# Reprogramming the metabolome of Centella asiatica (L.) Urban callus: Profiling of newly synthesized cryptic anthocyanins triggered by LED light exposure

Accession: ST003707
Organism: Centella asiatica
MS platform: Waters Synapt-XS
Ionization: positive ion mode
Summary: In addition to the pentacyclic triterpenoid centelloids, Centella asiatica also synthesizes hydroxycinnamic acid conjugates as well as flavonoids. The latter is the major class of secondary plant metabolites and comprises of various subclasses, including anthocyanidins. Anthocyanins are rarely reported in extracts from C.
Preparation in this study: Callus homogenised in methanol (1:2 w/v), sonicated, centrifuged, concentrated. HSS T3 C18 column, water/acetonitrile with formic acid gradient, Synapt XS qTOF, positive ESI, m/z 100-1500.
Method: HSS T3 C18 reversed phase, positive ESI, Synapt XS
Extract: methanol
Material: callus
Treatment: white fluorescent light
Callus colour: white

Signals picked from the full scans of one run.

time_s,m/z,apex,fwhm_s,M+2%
255,200.006,2.7e2,3,-
255,354.314,2.2e2,4,-
255,356.188,3.9e2,7,-
256,402.217,2.3e2,4,-
256,613.243,2.0e2,2,-
257,191.014,2.4e2,2,-
257,340.191,2.3e2,3,-
257,607.293,2.0e2,3,-
257,414.165,2.8e2,3,-
258,318.117,3.4e2,8,-
258,303.195,2.8e2,3,-
258,627.218,2.1e2,2,-
259,171.164,2.8e2,9,-
259,228.592,2.5e2,2,-
260,356.183,4.5e2,2,-
260,340.191,2.6e2,1,-
260,232.073,2.4e2,2,-
260,181.114,6.7e2,4,-
260,561.220,3.4e2,3,-
260,627.206,2.4e2,4,-
260,267.104,2.7e2,3,-
260,187.144,2.3e2,6,-
260,356.190,4.6e2,3,-
261,613.229,3.0e2,2,-
261,250.085,2.5e2,4,-
261,607.269,2.2e2,2,-
262,208.072,2.3e2,6,-
262,434.265,6.0e2,4,-
262,266.112,2.1e2,6,-
262,358.145,2.0e2,6,-
263,200.007,2.8e2,10,-
263,203.157,3.9e2,4,-
263,319.116,1.9e2,2,-
263,356.182,5.9e2,1,-
263,608.225,3.3e2,5,-
263,314.163,3.0e2,11,-
263,627.214,2.4e2,5,-
264,608.237,3.7e2,2,-
264,440.253,2.0e2,4,-
264,318.113,5.5e2,4,-
